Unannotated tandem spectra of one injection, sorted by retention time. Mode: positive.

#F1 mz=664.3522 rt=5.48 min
{"data": [[187.1453, 100], [215.1398, 94], [242.1539, 40], [284.1269, 42], [315.1976, 40], [343.2033, 81], [486.9587, 37], [508.4781, 42], [566.8467, 40], [576.5971, 44], [584.7739, 40], [585.4238, 43], [613.2126, 42], [614.2973, 63]]}

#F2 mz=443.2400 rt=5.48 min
{"data": [[198.0604, 9], [250.9427, 8], [258.8991, 9], [316.1674, 8], [319.9012, 10], [337.1934, 7], [338.8619, 8], [339.9069, 8], [343.2688, 8], [350.9253, 8], [352.2202, 7], [377.8449, 8], [399.1771, 8], [443.2368, 100]]}

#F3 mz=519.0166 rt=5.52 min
{"data": [[123.0403, 23], [348.9856, 24], [362.0399, 28], [399.2220, 30], [409.1879, 100], [416.9143, 27], [432.4991, 24], [442.4917, 34], [451.4878, 25], [464.1321, 24], [471.1532, 37], [489.4987, 25], [493.8030, 23], [499.5645, 25]]}

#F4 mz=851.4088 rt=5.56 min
{"data": [[110.0748, 8], [135.0034, 6], [228.1750, 13], [285.1543, 7], [338.2248, 7], [435.2974, 6], [437.2001, 100], [438.1994, 36], [440.9641, 6], [582.3749, 6], [602.8531, 6], [610.8494, 6], [674.1862, 6], [727.0660, 6]]}

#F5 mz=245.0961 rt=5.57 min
{"data": [[98.9772, 47], [102.0158, 47], [107.0867, 90], [108.0898, 52], [114.0354, 47], [121.0296, 52], [135.0827, 99], [147.0398, 53], [173.0101, 51], [191.9409, 49], [196.9333, 54], [221.9304, 54], [230.9399, 100], [231.9343, 57]]}

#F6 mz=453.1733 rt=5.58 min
{"data": [[120.0899, 54], [241.9204, 63], [291.1270, 61], [320.8773, 57], [332.2271, 58], [342.1156, 55], [346.8956, 65], [348.8778, 67], [350.8687, 63], [352.8752, 100], [379.8897, 56], [388.9188, 54], [394.0536, 54], [409.1889, 57]]}

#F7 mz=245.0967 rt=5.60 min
{"data": [[98.9775, 22], [105.0713, 12], [107.0856, 51], [110.9753, 27], [119.0880, 28], [128.9872, 17], [135.0815, 100], [136.9891, 15], [140.9879, 35], [149.0375, 16], [159.0001, 15], [169.0534, 27], [173.0122, 22], [191.0393, 13]]}

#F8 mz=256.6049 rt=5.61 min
{"data": [[98.9766, 35], [107.0859, 65], [110.9744, 36], [119.0868, 30], [124.9938, 22], [126.9718, 21], [135.0807, 100], [140.9884, 40], [143.0015, 27], [169.0522, 46], [178.0584, 44], [234.9438, 23], [236.9512, 26], [252.9506, 29]]}

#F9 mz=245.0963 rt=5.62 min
{"data": [[98.9769, 33], [107.0866, 66], [110.9778, 45], [119.0869, 39], [124.9893, 28], [128.9880, 40], [134.9433, 25], [135.0816, 100], [136.0845, 29], [140.9858, 25], [155.0047, 26], [158.9948, 34], [173.0206, 16], [214.1477, 16]]}

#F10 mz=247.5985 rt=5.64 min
{"data": [[98.9759, 25], [107.0881, 58], [110.9740, 25], [119.0866, 29], [134.9479, 20], [135.0818, 100], [136.9937, 24], [159.0425, 19], [166.9465, 20], [177.0199, 22], [182.9390, 20], [214.1478, 40], [224.9219, 20], [228.0710, 35]]}

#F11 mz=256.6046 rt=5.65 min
{"data": [[107.0867, 91], [119.0866, 80], [135.0811, 100], [136.0915, 74], [136.9994, 58], [140.9149, 65], [140.9881, 80], [158.9301, 98], [173.9361, 68], [195.9040, 65], [200.9491, 64], [232.9295, 76], [238.1033, 57], [252.9613, 81]]}

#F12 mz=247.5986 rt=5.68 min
{"data": [[107.0871, 60], [108.0898, 23], [110.9745, 22], [114.0332, 29], [119.0862, 25], [133.0657, 25], [135.0825, 100], [140.9860, 25], [159.0012, 29], [169.0534, 56], [200.9496, 30], [200.9755, 23], [230.9291, 21], [233.0480, 22]]}

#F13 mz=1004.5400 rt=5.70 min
{"data": [[283.1335, 89], [284.1302, 36], [394.1721, 36], [414.1719, 79], [415.1605, 39], [453.1784, 36], [545.8225, 40], [760.7125, 36], [870.6868, 30], [912.5318, 42], [944.0015, 100], [945.0139, 46], [946.0133, 34], [967.9923, 30]]}

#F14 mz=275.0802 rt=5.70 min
{"data": [[135.0791, 73], [152.9566, 100], [158.9322, 51], [169.0463, 48], [169.9713, 51], [194.9372, 65], [210.9616, 47], [212.9552, 67], [213.9247, 48], [219.9779, 53], [230.9291, 90], [233.9269, 63], [240.9432, 51], [260.9172, 57]]}

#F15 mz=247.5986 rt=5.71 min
{"data": [[96.0198, 50], [98.9803, 77], [107.0879, 52], [118.0421, 56], [135.0807, 100], [140.9857, 84], [156.9362, 56], [166.9425, 50], [181.0703, 79], [184.9527, 84], [187.9146, 50], [199.9386, 51], [200.9501, 50], [211.9122, 55]]}

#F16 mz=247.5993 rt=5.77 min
{"data": [[98.9775, 90], [105.0308, 27], [107.0869, 70], [112.9942, 31], [135.0806, 100], [136.0844, 41], [136.9943, 31], [154.9996, 24], [169.0549, 57], [176.9882, 25], [185.0095, 30], [191.0486, 24], [200.9586, 24], [212.1528, 24]]}

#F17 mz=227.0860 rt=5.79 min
{"data": [[98.9768, 56], [107.0861, 61], [108.0912, 42], [110.9758, 30], [124.0351, 29], [124.9924, 40], [133.0473, 30], [135.0789, 100], [143.9989, 29], [148.9307, 32], [166.9605, 33], [169.0566, 32], [182.9337, 31], [201.9416, 31]]}

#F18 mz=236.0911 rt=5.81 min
{"data": [[111.0249, 34], [119.0953, 25], [126.9819, 26], [135.0813, 100], [140.9902, 24], [142.0488, 28], [156.0438, 27], [157.0479, 28], [177.0173, 25], [178.0621, 30], [201.9642, 32], [202.9554, 35], [213.9393, 27], [217.9371, 24]]}

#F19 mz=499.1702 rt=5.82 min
{"data": [[185.0132, 51], [215.0403, 50], [233.0505, 86], [235.0680, 53], [259.0667, 46], [263.0618, 48], [269.0701, 47], [283.0863, 40], [319.0879, 38], [337.0938, 43], [365.0960, 47], [437.2035, 100], [453.1657, 52], [471.1720, 40]]}

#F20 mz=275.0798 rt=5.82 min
{"data": [[107.0869, 46], [116.0226, 16], [135.0816, 100], [143.0372, 21], [144.9610, 18], [147.0381, 25], [150.0037, 15], [158.0527, 16], [178.0633, 29], [185.9120, 16], [234.9529, 32], [243.9273, 14], [249.0241, 20], [253.9277, 15]]}

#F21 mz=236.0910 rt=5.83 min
{"data": [[107.0843, 89], [124.9916, 39], [128.9869, 40], [132.0346, 46], [133.0427, 46], [133.0634, 46], [135.0811, 100], [163.0709, 48], [163.9795, 40], [170.9587, 58], [199.9668, 42], [200.9248, 48], [200.9496, 48], [210.9515, 41]]}

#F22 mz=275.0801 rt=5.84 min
{"data": [[102.0178, 26], [107.0857, 29], [123.0412, 24], [132.0346, 24], [135.0817, 100], [136.9933, 28], [139.0359, 23], [141.0401, 21], [149.0546, 22], [169.0496, 33], [178.0617, 21], [198.9352, 31], [234.9642, 24], [260.9205, 26]]}

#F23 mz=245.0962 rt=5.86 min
{"data": [[98.9754, 16], [107.0865, 54], [110.9767, 41], [112.9906, 19], [124.9927, 15], [133.0595, 12], [135.0818, 100], [136.9911, 18], [154.0525, 19], [155.0030, 13], [173.0180, 16], [181.0703, 17], [185.9147, 12], [203.0278, 13]]}

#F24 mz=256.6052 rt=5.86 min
{"data": [[98.9758, 48], [107.0875, 47], [110.9787, 43], [116.9914, 32], [119.0215, 25], [119.0866, 36], [135.0806, 100], [140.9858, 45], [148.0455, 25], [164.9263, 25], [169.0476, 38], [216.9329, 29], [248.9510, 28], [252.9547, 30]]}

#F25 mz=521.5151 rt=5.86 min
{"data": [[184.0729, 41], [263.2434, 29], [300.1160, 27], [325.1157, 30], [337.2735, 100], [337.3360, 27], [338.2815, 34], [387.0880, 31], [437.2081, 35], [443.3817, 28], [448.8842, 52], [451.4918, 46], [480.4831, 51], [519.3521, 86]]}

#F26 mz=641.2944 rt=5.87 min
{"data": [[167.0443, 16], [233.0777, 41], [300.1129, 100], [367.1478, 31], [367.6550, 27], [434.1999, 16], [434.6873, 16], [437.2044, 20], [495.8084, 19], [535.3051, 17], [544.9627, 17], [545.1160, 16], [565.8096, 16], [578.3332, 17]]}

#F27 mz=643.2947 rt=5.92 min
{"data": [[129.0581, 11], [176.9908, 10], [265.0096, 14], [283.0197, 37], [284.0162, 11], [384.2817, 10], [401.2672, 11], [461.2682, 10], [463.2281, 47], [464.2255, 21], [480.4589, 10], [481.2411, 13], [513.2373, 10], [643.2905, 100]]}

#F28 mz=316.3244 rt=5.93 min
{"data": [[102.0902, 9], [106.0890, 18], [162.9388, 6], [192.0567, 6], [198.8987, 6], [214.9179, 6], [236.9010, 7], [260.9269, 6], [266.9114, 5], [291.8984, 5], [296.9078, 5], [298.3146, 43], [299.3132, 14], [316.3248, 100]]}

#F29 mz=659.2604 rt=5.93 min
{"data": [[136.9366, 15], [228.2724, 15], [299.9160, 13], [343.2061, 16], [368.8615, 13], [442.9208, 13], [450.2134, 13], [471.2638, 12], [479.1931, 78], [480.1957, 29], [497.2048, 100], [498.2055, 26], [499.2193, 18], [506.7787, 16]]}

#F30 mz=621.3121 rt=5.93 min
{"data": [[95.0841, 50], [98.9845, 76], [123.1163, 60], [173.0237, 52], [213.1628, 50], [243.0362, 53], [245.2365, 59], [335.0827, 53], [361.2761, 100], [362.2825, 93], [386.0980, 50], [409.6802, 52], [437.1929, 64], [437.9131, 57]]}

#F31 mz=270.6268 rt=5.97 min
{"data": [[135.0812, 100], [136.0819, 35], [171.1019, 23], [172.0690, 23], [178.0674, 22], [199.0531, 23], [207.8929, 24], [210.9675, 34], [211.0700, 26], [215.2483, 26], [222.9426, 24], [228.0800, 24], [229.9322, 23], [235.0941, 24]]}

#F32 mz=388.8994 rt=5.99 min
{"data": [[110.0769, 56], [149.0266, 100], [149.0594, 57], [165.1616, 50], [169.0566, 52], [246.0611, 54], [270.9322, 57], [276.0468, 60], [280.1255, 49], [289.1169, 50], [296.0545, 63], [341.8617, 67], [343.0992, 52], [370.8824, 59]]}

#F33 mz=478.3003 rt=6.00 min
{"data": [[120.0877, 18], [121.1030, 19], [155.0099, 17], [179.0647, 18], [184.0789, 34], [290.9742, 21], [308.2834, 18], [312.8744, 19], [337.2772, 100], [338.2771, 22], [344.8303, 22], [392.8535, 18], [419.8575, 18], [420.8328, 18]]}

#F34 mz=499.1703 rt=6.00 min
{"data": [[110.9766, 39], [173.0128, 39], [195.0101, 28], [265.0775, 38], [297.9031, 29], [313.0082, 24], [334.3562, 25], [337.2373, 23], [361.2897, 23], [437.1929, 35], [438.8590, 28], [457.2382, 100], [458.2375, 58], [482.7518, 27]]}

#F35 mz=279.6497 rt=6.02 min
{"data": [[104.1073, 41], [107.0886, 39], [133.0680, 40], [136.9343, 73], [154.9431, 45], [180.9609, 50], [184.0760, 100], [185.9175, 44], [192.8934, 39], [207.0100, 41], [210.9742, 54], [220.9383, 45], [230.9382, 45], [248.9448, 46]]}

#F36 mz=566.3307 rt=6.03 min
{"data": [[129.0536, 38], [146.9835, 100], [156.0698, 36], [184.0772, 64], [185.0799, 34], [260.0211, 35], [287.2418, 34], [330.8501, 38], [367.1206, 41], [478.8461, 37], [481.2400, 42], [506.8056, 40], [509.2818, 44], [566.3347, 56]]}

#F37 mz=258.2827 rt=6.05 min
{"data": [[107.0891, 29], [134.0755, 28], [136.9310, 57], [140.9172, 39], [153.0192, 28], [192.9569, 28], [192.9984, 32], [198.9237, 44], [200.9269, 44], [218.9356, 75], [223.9286, 28], [234.9421, 69], [236.9489, 100], [254.9659, 47]]}

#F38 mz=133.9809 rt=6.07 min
{"data": [[106.9679, 44], [107.0783, 27], [116.9319, 32], [121.0893, 100], [121.1500, 24], [123.8527, 10], [124.9760, 51], [131.0622, 39], [131.1465, 7], [133.9808, 52]]}

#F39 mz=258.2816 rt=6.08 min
{"data": [[119.0910, 35], [135.0844, 41], [173.9328, 35], [186.9256, 36], [198.9274, 39], [200.9251, 56], [200.9484, 35], [212.9536, 34], [218.9398, 72], [234.9390, 51], [234.9630, 36], [236.9495, 100], [240.9525, 38], [254.9636, 72]]}

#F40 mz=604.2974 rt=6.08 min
{"data": [[104.1075, 100], [321.2196, 14], [337.2094, 28], [358.6625, 14], [428.4855, 18], [473.2065, 25], [480.8079, 19], [498.2665, 13], [499.2171, 20], [502.2699, 41], [532.8629, 13], [558.2886, 35], [559.3151, 15], [604.2944, 16]]}

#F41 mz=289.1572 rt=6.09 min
{"data": [[104.1098, 100], [112.9924, 49], [118.9232, 99], [120.9661, 43], [125.0014, 64], [135.9291, 37], [136.9380, 79], [154.9440, 51], [162.9476, 64], [163.9464, 41], [180.9566, 41], [184.0755, 84], [192.9634, 49], [210.9695, 82]]}

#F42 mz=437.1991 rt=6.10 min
{"data": [[193.9008, 20], [291.9052, 24], [302.8978, 20], [303.0918, 24], [327.8919, 21], [339.2321, 20], [343.3352, 21], [350.9104, 20], [368.3533, 20], [368.8806, 23], [383.8917, 21], [404.8566, 22], [409.1769, 25], [437.2042, 100]]}

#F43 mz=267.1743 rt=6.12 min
{"data": [[98.9843, 100], [134.9436, 34], [136.9286, 25], [137.0016, 25], [148.9112, 28], [152.9602, 27], [154.9505, 28], [156.9412, 27], [166.9105, 30], [201.0314, 31], [211.0093, 25], [220.9235, 30], [221.9334, 25], [242.9616, 24]]}

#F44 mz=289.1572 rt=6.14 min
{"data": [[105.0676, 39], [118.9189, 43], [136.9324, 100], [154.9480, 38], [193.9534, 47], [207.9245, 48], [210.9573, 42], [217.9753, 41], [226.9573, 40], [228.9765, 41], [237.9375, 39], [239.9464, 43], [240.9876, 37], [249.9317, 43]]}

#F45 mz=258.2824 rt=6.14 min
{"data": [[106.9713, 43], [124.9782, 40], [139.0078, 47], [142.9873, 42], [162.9261, 56], [182.9852, 66], [200.9286, 82], [213.9194, 40], [216.9312, 64], [218.9410, 74], [236.9517, 100], [239.9557, 43], [252.9507, 74], [254.9731, 43]]}

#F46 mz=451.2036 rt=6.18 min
{"data": [[118.9216, 28], [155.0149, 25], [193.9729, 26], [282.2827, 35], [301.1512, 27], [313.2766, 100], [323.2130, 25], [332.8865, 28], [367.0176, 28], [387.1498, 63], [405.1651, 68], [416.8900, 28], [419.1564, 27], [433.3108, 28]]}

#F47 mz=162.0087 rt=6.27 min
{"data": [[97.9898, 21], [104.0074, 36], [106.9634, 55], [131.0622, 100], [133.9823, 66], [134.0963, 85], [135.1052, 37], [139.9550, 46], [142.9875, 50], [145.0748, 47], [146.0881, 64], [148.1157, 43], [152.9503, 54], [159.9776, 18]]}

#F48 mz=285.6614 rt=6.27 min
{"data": [[104.1086, 54], [112.9916, 68], [125.0005, 25], [162.9474, 24], [180.9601, 19], [184.0768, 100], [192.9548, 25], [198.9678, 29], [210.9693, 39], [216.9874, 19], [224.1119, 27], [258.0440, 23], [260.9141, 24], [280.9389, 20]]}

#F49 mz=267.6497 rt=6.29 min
{"data": [[104.1079, 69], [112.9924, 69], [124.9983, 35], [131.0014, 23], [136.9344, 32], [139.0288, 18], [151.0341, 16], [162.9458, 43], [180.9572, 23], [184.0752, 100], [192.9620, 36], [198.9656, 16], [210.9684, 28], [224.2013, 17]]}

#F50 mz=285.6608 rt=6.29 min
{"data": [[104.1068, 25], [112.9906, 26], [131.0018, 24], [136.9343, 25], [158.0391, 19], [172.9526, 25], [180.9613, 35], [184.0736, 100], [192.9636, 23], [200.9361, 19], [226.0198, 26], [228.9838, 37], [254.9976, 38], [258.0480, 33]]}

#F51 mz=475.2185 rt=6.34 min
{"data": [[104.1080, 35], [136.9319, 36], [246.9997, 38], [266.2907, 32], [336.8865, 36], [365.1784, 34], [374.0897, 33], [395.6631, 33], [397.3752, 36], [405.1718, 34], [414.0058, 34], [414.1719, 36], [419.1945, 36], [475.2205, 100]]}

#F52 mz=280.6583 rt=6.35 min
{"data": [[112.9926, 15], [118.9222, 14], [125.0013, 11], [136.9321, 100], [154.9440, 39], [172.9538, 16], [181.0250, 19], [184.0748, 54], [192.9593, 21], [210.9710, 29], [228.9828, 14], [239.9379, 7], [240.1026, 38], [264.9285, 10]]}

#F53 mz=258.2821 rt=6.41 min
{"data": [[118.9238, 36], [136.9311, 62], [146.9144, 25], [154.9436, 40], [172.9497, 25], [200.9271, 45], [212.9159, 25], [212.9652, 27], [218.9385, 33], [234.9412, 67], [236.9509, 100], [238.9178, 25], [252.9543, 32], [254.9614, 70]]}

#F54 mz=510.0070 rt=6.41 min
{"data": [[184.0758, 51], [202.0180, 36], [330.7596, 34], [366.3164, 32], [370.8869, 44], [378.8819, 30], [389.1268, 41], [398.4908, 41], [403.0247, 35], [433.2445, 32], [453.8142, 35], [491.7973, 31], [507.2740, 100], [508.2755, 35]]}

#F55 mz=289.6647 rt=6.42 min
{"data": [[104.1088, 40], [112.9914, 59], [136.9314, 31], [167.0437, 56], [181.0286, 47], [184.0748, 100], [216.9827, 32], [222.9466, 38], [228.9840, 31], [237.9947, 43], [240.0358, 35], [240.0990, 88], [256.0056, 69], [271.0829, 32]]}

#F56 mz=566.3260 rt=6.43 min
{"data": [[104.1081, 100], [246.0479, 38], [284.0753, 65], [320.0934, 38], [372.6668, 27], [440.1650, 37], [457.8210, 30], [467.2132, 33], [475.2153, 29], [502.3754, 29], [507.2573, 50], [509.2487, 31], [510.3013, 28], [566.3192, 33]]}

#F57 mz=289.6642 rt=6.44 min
{"data": [[104.1097, 47], [112.9883, 48], [153.8673, 44], [158.0450, 46], [167.0494, 47], [175.9201, 45], [184.0738, 100], [198.9678, 46], [208.0048, 44], [224.1081, 48], [250.9144, 46], [251.9273, 47], [252.9613, 45], [270.9846, 55]]}

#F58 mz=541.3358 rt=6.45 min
{"data": [[104.1076, 50], [146.9823, 11], [339.3042, 10], [398.8405, 8], [447.0519, 8], [451.4905, 16], [468.1540, 8], [485.2705, 100], [486.2748, 17], [489.5005, 12], [507.5058, 16], [507.9973, 10], [508.5043, 7], [541.3303, 14]]}

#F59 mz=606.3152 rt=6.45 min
{"data": [[104.1092, 100], [105.1084, 31], [136.0762, 21], [222.0253, 22], [236.0411, 21], [236.9776, 22], [434.8533, 21], [457.2063, 25], [475.2164, 29], [477.2144, 21], [501.2278, 34], [504.2915, 64], [560.3102, 77], [606.3097, 47]]}

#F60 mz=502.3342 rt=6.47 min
{"data": [[104.1063, 42], [163.0150, 34], [178.9396, 22], [181.0221, 30], [339.2846, 27], [366.9223, 21], [404.8486, 21], [418.8142, 28], [443.2568, 100], [444.2656, 22], [445.2721, 25], [448.5090, 25], [493.7632, 25], [502.3390, 55]]}

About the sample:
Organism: Homo sapiens
Acquired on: maXis
Preparation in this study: Sputum extracted sequentially with ethyl acetate then methanol, dried and redissolved in methanol. Bruker maXis qTOF, water/acetonitrile gradient with 0.1% formic acid, 840 s run, positive ion data-dependent MS/MS.
Study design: Longitudinal sputum samples from cystic fibrosis patients were profiled by untargeted LC-MS/MS to see how the sputum metabolome changes through pulmonary exacerbation, treatment and stable periods. The design also examines patient-to-patient variation, including one patient followed over several exacerbations.
Material: sputum
Method: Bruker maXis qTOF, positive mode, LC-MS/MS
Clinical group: cystic fibrosis
Extract: ethyl acetate then methanol
Dataset: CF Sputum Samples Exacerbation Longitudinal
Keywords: cystic fibrosis, sputum
Accession: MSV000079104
